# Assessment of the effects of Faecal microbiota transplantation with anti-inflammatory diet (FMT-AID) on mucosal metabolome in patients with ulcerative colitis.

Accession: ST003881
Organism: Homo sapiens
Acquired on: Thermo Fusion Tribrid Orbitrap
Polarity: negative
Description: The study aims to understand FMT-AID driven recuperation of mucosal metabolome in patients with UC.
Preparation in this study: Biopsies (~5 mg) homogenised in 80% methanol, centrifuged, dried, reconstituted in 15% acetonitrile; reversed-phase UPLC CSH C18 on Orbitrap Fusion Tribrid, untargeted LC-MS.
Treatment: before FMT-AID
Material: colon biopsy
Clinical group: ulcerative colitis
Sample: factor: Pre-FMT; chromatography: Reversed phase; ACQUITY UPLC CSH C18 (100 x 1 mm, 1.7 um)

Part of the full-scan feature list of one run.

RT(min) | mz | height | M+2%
1.53 | 194.067 | 2.0e4 | -
1.56 | 234.957 | 2.4e5 | -
1.56 | 166.835 | 1.4e5 | -
1.56 | 92.025 | 1.1e5 | -
1.56 | 138.933 | 1.1e5 | -
1.56 | 152.996 | 8.6e4 | -
1.56 | 130.051 | 8.4e4 | -
1.56 | 151.026 | 5.2e4 | -
1.56 | 297.870 | 5.1e4 | -
1.56 | 295.873 | 4.9e4 | -
1.56 | 302.011 | 4.8e4 | -
1.56 | 192.990 | 4.5e4 | -
1.56 | 247.024 | 4.1e4 | -
1.56 | 421.006 | 4.1e4 | -
1.56 | 172.005 | 3.8e4 | -
1.56 | 305.902 | 3.3e4 | -
1.56 | 235.957 | 3.0e4 | -
1.56 | 334.883 | 2.8e4 | -
1.56 | 217.083 | 2.7e4 | -
1.56 | 185.057 | 2.3e4 | -
1.56 | 282.112 | 2.1e4 | -
1.56 | 237.847 | 1.7e4 | -
1.59 | 286.926 | 1.5e5 | -
1.59 | 135.034 | 1.4e5 | -
1.59 | 168.944 | 8.8e4 | -
1.59 | 135.028 | 6.5e4 | -
1.59 | 144.870 | 5.7e4 | -
1.59 | 135.036 | 4.5e4 | -
1.59 | 252.946 | 4.3e4 | -
1.59 | 195.824 | 4.0e4 | -
1.59 | 170.941 | 3.2e4 | -
1.59 | 347.054 | 3.2e4 | -
1.59 | 124.991 | 3.1e4 | -
1.59 | 312.949 | 3.0e4 | -
1.59 | 110.899 | 2.7e4 | -
1.59 | 466.016 | 2.6e4 | -
1.59 | 235.850 | 2.5e4 | -
1.59 | 148.864 | 2.3e4 | -
1.59 | 171.832 | 2.0e4 | -
1.59 | 404.656 | 1.7e4 | -
1.62 | 195.817 | 2.6e5 | -
1.62 | 197.801 | 1.6e5 | -
1.62 | 199.800 | 1.6e5 | -
1.62 | 199.810 | 1.5e5 | -
1.62 | 288.923 | 1.5e5 | -
1.62 | 127.870 | 8.4e4 | -
1.62 | 168.832 | 7.0e4 | -
1.62 | 250.949 | 6.8e4 | -
1.62 | 146.867 | 5.9e4 | -
1.62 | 114.020 | 5.0e4 | -
1.62 | 290.920 | 4.6e4 | -
1.62 | 358.009 | 4.5e4 | -
1.62 | 239.761 | 4.3e4 | -
1.62 | 258.994 | 3.3e4 | -
1.62 | 211.874 | 3.3e4 | -
1.62 | 176.884 | 3.1e4 | -
1.62 | 508.895 | 3.1e4 | -
1.62 | 201.797 | 2.9e4 | -
1.62 | 458.049 | 2.8e4 | -
1.62 | 475.926 | 2.6e4 | -
1.62 | 254.981 | 2.0e4 | -
1.65 | 404.015 | 2.0e5 | 30
1.65 | 154.898 | 1.4e5 | -
1.65 | 166.836 | 1.4e5 | -
1.65 | 174.887 | 1.1e5 | -
1.65 | 154.919 | 9.4e4 | -
1.65 | 156.896 | 9.3e4 | -
1.65 | 256.997 | 8.0e4 | -
1.65 | 310.103 | 6.9e4 | -
1.65 | 96.922 | 6.6e4 | -
1.65 | 445.982 | 6.6e4 | -
1.65 | 161.842 | 5.9e4 | -
1.65 | 158.847 | 5.7e4 | -
1.65 | 273.967 | 5.2e4 | -
1.65 | 200.040 | 5.2e4 | -
1.65 | 152.884 | 4.3e4 | -
1.65 | 506.898 | 3.6e4 | -
1.65 | 386.087 | 3.5e4 | -
1.65 | 138.921 | 3.5e4 | -
1.65 | 159.845 | 3.4e4 | -
1.65 | 187.109 | 3.3e4 | -
1.65 | 293.982 | 2.4e4 | -
1.65 | 223.822 | 2.3e4 | -
1.65 | 360.889 | 2.3e4 | -
1.65 | 203.103 | 2.2e4 | -
1.65 | 180.860 | 2.1e4 | -
1.65 | 473.929 | 2.1e4 | -
1.65 | 201.042 | 1.9e4 | -
1.68 | 197.812 | 2.5e5 | -
1.68 | 195.807 | 2.5e5 | -
1.68 | 232.000 | 8.3e4 | -
1.68 | 241.758 | 8.2e4 | -
1.68 | 187.873 | 6.4e4 | -
1.68 | 197.799 | 5.2e4 | -
1.68 | 134.898 | 4.2e4 | -
1.68 | 212.887 | 3.2e4 | -
1.68 | 150.890 | 3.1e4 | -
1.68 | 199.816 | 2.2e4 | -
1.68 | 78.919 | 2.0e4 | -
1.68 | 233.997 | 1.8e4 | -
1.68 | 154.881 | 1.6e4 | -
1.68 | 194.929 | 1.5e4 | -
1.71 | 413.651 | 1.8e5 | -
1.71 | 199.800 | 7.9e4 | -
1.71 | 316.708 | 7.5e4 | -
1.71 | 613.141 | 6.3e4 | -
1.71 | 216.854 | 6.0e4 | -
1.71 | 417.645 | 5.2e4 | -
1.71 | 243.756 | 5.1e4 | -
1.71 | 444.024 | 4.8e4 | -
1.71 | 156.916 | 3.5e4 | -
1.71 | 260.768 | 2.6e4 | -
1.71 | 262.765 | 2.5e4 | -
1.71 | 290.089 | 2.0e4 | -
1.74 | 411.654 | 1.8e5 | -
1.74 | 297.734 | 1.7e5 | 42
1.74 | 295.737 | 1.3e5 | -
1.74 | 415.648 | 1.3e5 | -
1.74 | 441.682 | 1.0e5 | -
1.74 | 439.685 | 9.9e4 | -
1.74 | 409.657 | 9.3e4 | -
1.74 | 443.679 | 6.8e4 | -
1.74 | 189.871 | 4.7e4 | -
1.74 | 380.988 | 4.4e4 | -
1.74 | 231.099 | 4.2e4 | -
1.74 | 219.863 | 3.7e4 | -
1.74 | 437.688 | 3.6e4 | -
1.74 | 221.825 | 3.5e4 | -
1.74 | 166.975 | 3.4e4 | -
1.74 | 201.870 | 2.9e4 | -
1.74 | 197.828 | 2.8e4 | -
1.74 | 445.676 | 2.2e4 | -
1.74 | 245.753 | 1.8e4 | -
1.74 | 240.028 | 1.6e4 | -
1.77 | 317.882 | 9.5e4 | -
1.77 | 250.976 | 3.2e4 | -
1.77 | 237.936 | 2.3e4 | -
1.77 | 210.017 | 2.2e4 | -
1.77 | 208.825 | 2.1e4 | -
1.77 | 93.008 | 1.6e4 | -
1.77 | 382.985 | 1.6e4 | -
1.80 | 163.847 | 1.5e5 | -
1.80 | 203.844 | 1.4e5 | -
1.80 | 179.842 | 1.3e5 | -
1.80 | 315.885 | 1.3e5 | -
1.80 | 128.038 | 1.3e5 | -
1.80 | 248.979 | 9.0e4 | -
1.80 | 243.953 | 4.5e4 | -
1.80 | 165.844 | 4.4e4 | -
1.80 | 351.862 | 4.3e4 | -
1.80 | 181.839 | 4.1e4 | -
1.80 | 353.859 | 3.1e4 | -
1.80 | 188.856 | 2.9e4 | -
1.80 | 189.862 | 2.8e4 | -
1.80 | 497.081 | 2.4e4 | -
1.80 | 201.968 | 2.3e4 | -
1.80 | 277.913 | 2.2e4 | -
1.80 | 181.917 | 2.0e4 | -
1.80 | 216.909 | 1.5e4 | -
1.82 | 217.866 | 2.4e5 | -
1.82 | 125.873 | 1.8e5 | -
1.82 | 161.850 | 1.5e5 | -
1.82 | 177.845 | 1.3e5 | -
1.82 | 122.894 | 1.3e5 | -
1.82 | 247.994 | 1.2e5 | -
1.82 | 267.954 | 9.4e4 | -
1.82 | 277.770 | 8.8e4 | -
1.82 | 279.767 | 7.6e4 | -
1.82 | 241.794 | 7.4e4 | -
1.82 | 159.860 | 6.5e4 | -
1.82 | 211.831 | 6.2e4 | -
1.82 | 105.019 | 6.2e4 | -
1.82 | 475.099 | 6.0e4 | -
1.82 | 247.965 | 5.1e4 | -
1.82 | 124.891 | 3.7e4 | -
1.82 | 298.906 | 3.6e4 | -
1.82 | 124.895 | 3.5e4 | -
1.82 | 121.944 | 3.4e4 | -
1.82 | 270.961 | 3.2e4 | -
1.82 | 170.871 | 3.1e4 | -
1.82 | 538.084 | 2.9e4 | -
1.82 | 235.919 | 2.8e4 | -
1.82 | 236.878 | 2.5e4 | -
1.82 | 281.765 | 2.5e4 | -
1.82 | 173.093 | 2.4e4 | -
1.82 | 300.903 | 2.3e4 | -
1.82 | 231.863 | 2.3e4 | -
1.82 | 159.879 | 1.8e4 | -
1.82 | 269.055 | 1.7e4 | -
1.82 | 410.048 | 1.7e4 | -
1.82 | 156.067 | 1.7e4 | -
1.82 | 217.120 | 1.6e4 | -
1.85 | 225.897 | 2.1e5 | -
1.85 | 225.846 | 2.0e5 | -
1.85 | 220.814 | 2.0e5 | -
1.85 | 218.817 | 1.8e5 | -
1.85 | 220.855 | 1.6e5 | -
1.85 | 339.854 | 1.5e5 | -
1.85 | 341.851 | 1.5e5 | -
1.85 | 185.875 | 1.3e5 | -
1.85 | 213.889 | 1.1e5 | -
1.85 | 215.886 | 7.4e4 | -
1.85 | 308.055 | 6.7e4 | -
1.85 | 295.094 | 6.5e4 | -
1.85 | 135.902 | 6.2e4 | -
1.85 | 227.894 | 5.9e4 | -
1.85 | 222.811 | 5.4e4 | -
1.85 | 164.927 | 5.2e4 | -
1.85 | 129.032 | 4.8e4 | -
1.85 | 243.791 | 4.6e4 | -
1.85 | 343.848 | 4.2e4 | -
1.85 | 263.863 | 4.1e4 | -
1.85 | 98.025 | 3.9e4 | -
1.85 | 184.879 | 3.9e4 | -
1.85 | 128.040 | 3.0e4 | -
1.85 | 337.019 | 3.0e4 | -
1.85 | 199.899 | 2.9e4 | -
1.85 | 253.908 | 2.8e4 | -
1.85 | 409.052 | 2.2e4 | -
1.85 | 172.868 | 2.0e4 | -
1.85 | 253.982 | 1.9e4 | -
1.85 | 256.847 | 1.5e4 | -
1.88 | 224.827 | 1.5e5 | -
1.88 | 128.032 | 1.4e5 | -
1.88 | 257.078 | 1.2e5 | -
1.88 | 119.947 | 1.1e5 | -
1.88 | 262.929 | 9.6e4 | -
1.88 | 247.985 | 9.3e4 | -
1.88 | 221.843 | 8.0e4 | -
1.88 | 229.882 | 7.8e4 | -
1.88 | 181.947 | 5.9e4 | -
1.88 | 256.822 | 5.6e4 | -
1.88 | 258.819 | 5.4e4 | -
1.88 | 219.932 | 4.8e4 | -
1.88 | 349.883 | 3.8e4 | -
1.88 | 264.926 | 3.7e4 | -
1.88 | 165.894 | 2.9e4 | -
1.88 | 261.814 | 2.9e4 | -
1.88 | 414.044 | 2.9e4 | -
1.88 | 217.931 | 2.9e4 | -
1.88 | 431.034 | 2.7e4 | -
1.88 | 242.888 | 1.7e4 | -
1.91 | 279.060 | 2.0e5 | -
1.91 | 254.898 | 1.9e5 | -
1.91 | 242.007 | 1.5e5 | -
1.91 | 286.882 | 1.4e5 | -
1.91 | 222.830 | 1.4e5 | -
1.91 | 219.846 | 1.1e5 | -
1.91 | 163.897 | 1.1e5 | -
1.91 | 348.889 | 8.8e4 | -
1.91 | 263.853 | 8.0e4 | -
1.91 | 197.902 | 7.8e4 | -
1.91 | 119.907 | 7.7e4 | -
1.91 | 187.861 | 7.5e4 | -
1.91 | 265.851 | 7.4e4 | -
1.91 | 132.868 | 7.1e4 | -
1.91 | 275.998 | 6.8e4 | -
1.91 | 311.884 | 6.6e4 | -
1.91 | 350.886 | 6.5e4 | -
1.91 | 294.868 | 6.2e4 | -
1.91 | 301.827 | 6.0e4 | -
1.91 | 253.827 | 5.6e4 | -
1.91 | 226.824 | 4.7e4 | -
1.91 | 394.956 | 4.3e4 | -
1.91 | 267.848 | 4.3e4 | -
1.91 | 229.874 | 3.8e4 | -
1.91 | 189.858 | 3.8e4 | -
1.91 | 134.865 | 3.3e4 | -
1.91 | 284.927 | 3.3e4 | -
1.91 | 314.918 | 3.0e4 | -
1.91 | 264.010 | 3.0e4 | -
1.91 | 312.927 | 2.9e4 | -
1.91 | 309.990 | 2.8e4 | -
1.91 | 359.880 | 2.8e4 | -
1.91 | 341.899 | 2.7e4 | -
1.91 | 256.895 | 2.7e4 | -
1.91 | 312.912 | 2.7e4 | -
1.91 | 361.877 | 2.7e4 | -
1.91 | 121.905 | 2.5e4 | -
1.91 | 244.963 | 2.1e4 | -
1.91 | 134.866 | 1.9e4 | -
1.91 | 284.016 | 1.8e4 | -
1.91 | 142.929 | 1.6e4 | -
1.91 | 161.962 | 1.4e4 | -
1.94 | 213.013 | 2.5e5 | -
1.94 | 114.934 | 2.2e5 | -
1.94 | 272.958 | 1.6e5 | -
1.94 | 208.985 | 1.5e5 | -
1.94 | 151.022 | 1.2e5 | -
1.94 | 248.932 | 9.1e4 | -
1.94 | 151.029 | 8.4e4 | -
1.94 | 372.975 | 7.3e4 | -
1.94 | 151.031 | 5.8e4 | -
1.94 | 184.955 | 5.6e4 | -
1.94 | 187.003 | 5.1e4 | -
1.94 | 128.039 | 5.0e4 | -
1.94 | 257.994 | 4.7e4 | -
1.94 | 252.917 | 4.4e4 | -
1.94 | 341.909 | 4.1e4 | -
1.94 | 306.927 | 4.1e4 | -
1.94 | 210.982 | 4.0e4 | -
1.94 | 143.933 | 3.5e4 | -
1.94 | 191.014 | 3.2e4 | -
1.94 | 288.988 | 3.2e4 | -
1.94 | 310.970 | 3.1e4 | -
1.94 | 275.880 | 3.1e4 | -
1.94 | 310.979 | 3.1e4 | -
1.94 | 322.941 | 3.1e4 | -
1.94 | 351.072 | 2.9e4 | -
1.94 | 229.961 | 2.9e4 | -
1.94 | 268.963 | 2.8e4 | -
1.94 | 244.940 | 2.5e4 | -
1.94 | 295.949 | 2.5e4 | -
1.94 | 228.968 | 2.1e4 | -
1.94 | 221.947 | 2.0e4 | -
1.97 | 302.051 | 2.2e5 | -
1.97 | 219.014 | 2.1e5 | -
1.97 | 152.023 | 2.0e5 | -
1.97 | 249.003 | 1.8e5 | -
1.97 | 236.004 | 1.3e5 | -
1.97 | 118.927 | 1.2e5 | -
1.97 | 210.958 | 1.0e5 | -
1.97 | 108.020 | 8.7e4 | -
1.97 | 290.945 | 7.5e4 | -
1.97 | 161.935 | 6.9e4 | -
1.97 | 204.943 | 5.6e4 | -
1.97 | 270.976 | 5.5e4 | -
1.97 | 256.964 | 5.5e4 | -
1.97 | 408.027 | 5.4e4 | -
1.97 | 270.985 | 5.2e4 | -
1.97 | 303.060 | 4.9e4 | -
1.97 | 287.942 | 4.3e4 | -
1.97 | 296.957 | 3.8e4 | -
1.97 | 203.946 | 3.5e4 | -
1.97 | 199.941 | 3.4e4 | -
1.97 | 435.959 | 3.4e4 | -
1.97 | 298.957 | 3.1e4 | -
1.97 | 365.036 | 3.0e4 | -
1.97 | 142.925 | 2.9e4 | -
1.97 | 158.941 | 2.8e4 | -
1.97 | 191.030 | 2.7e4 | -
1.97 | 224.922 | 2.5e4 | -
1.97 | 297.980 | 2.5e4 | -
1.97 | 228.961 | 2.5e4 | -
1.97 | 248.994 | 2.4e4 | -
1.97 | 251.952 | 2.4e4 | -
1.97 | 267.025 | 2.2e4 | -
1.97 | 162.934 | 2.0e4 | -
2.00 | 159.939 | 1.5e5 | -
2.00 | 132.923 | 1.4e5 | -
2.00 | 151.030 | 1.1e5 | -
2.00 | 151.023 | 9.0e4 | -
2.00 | 217.016 | 8.3e4 | -
2.00 | 324.990 | 7.9e4 | -
2.00 | 238.026 | 6.2e4 | -
2.00 | 370.995 | 6.0e4 | -
2.00 | 331.092 | 4.6e4 | -
2.00 | 247.094 | 3.0e4 | -
2.00 | 280.984 | 2.3e4 | -
2.00 | 392.977 | 1.8e4 | -
2.03 | 443.108 | 9.3e4 | -
2.03 | 300.026 | 7.8e4 | -
2.03 | 204.034 | 7.3e4 | -
2.03 | 404.132 | 5.4e4 | -
2.03 | 196.061 | 5.2e4 | -
2.03 | 327.998 | 4.9e4 | -
2.03 | 322.989 | 4.8e4 | -
2.03 | 325.997 | 4.4e4 | -
2.03 | 289.057 | 3.9e4 | -
2.03 | 394.087 | 3.3e4 | -
2.03 | 103.004 | 3.1e4 | -
2.03 | 506.064 | 2.8e4 | -
2.03 | 216.020 | 2.7e4 | -
2.03 | 265.045 | 2.7e4 | -
2.03 | 399.079 | 2.6e4 | -
2.03 | 145.014 | 2.6e4 | -
2.03 | 360.153 | 2.3e4 | -
2.03 | 423.010 | 2.2e4 | -
2.03 | 300.016 | 2.1e4 | -
2.03 | 240.023 | 1.9e4 | -
2.03 | 417.061 | 1.6e4 | -
2.03 | 133.924 | 1.5e4 | -
2.06 | 424.137 | 2.5e5 | -
2.06 | 361.090 | 2.0e5 | -
2.06 | 243.055 | 9.2e4 | -
2.06 | 523.054 | 7.2e4 | -
2.06 | 306.048 | 6.7e4 | -
2.06 | 173.009 | 6.1e4 | -
2.06 | 316.042 | 5.9e4 | -
2.06 | 456.085 | 4.1e4 | -
2.06 | 133.992 | 3.9e4 | -
2.06 | 310.025 | 3.7e4 | -
2.06 | 145.924 | 3.4e4 | -
2.06 | 279.030 | 3.4e4 | -
2.06 | 375.015 | 2.7e4 | -
2.06 | 386.995 | 2.5e4 | -
2.06 | 264.029 | 2.1e4 | -
2.06 | 163.040 | 1.9e4 | -
2.06 | 299.136 | 1.8e4 | -
2.09 | 333.095 | 2.2e5 | -
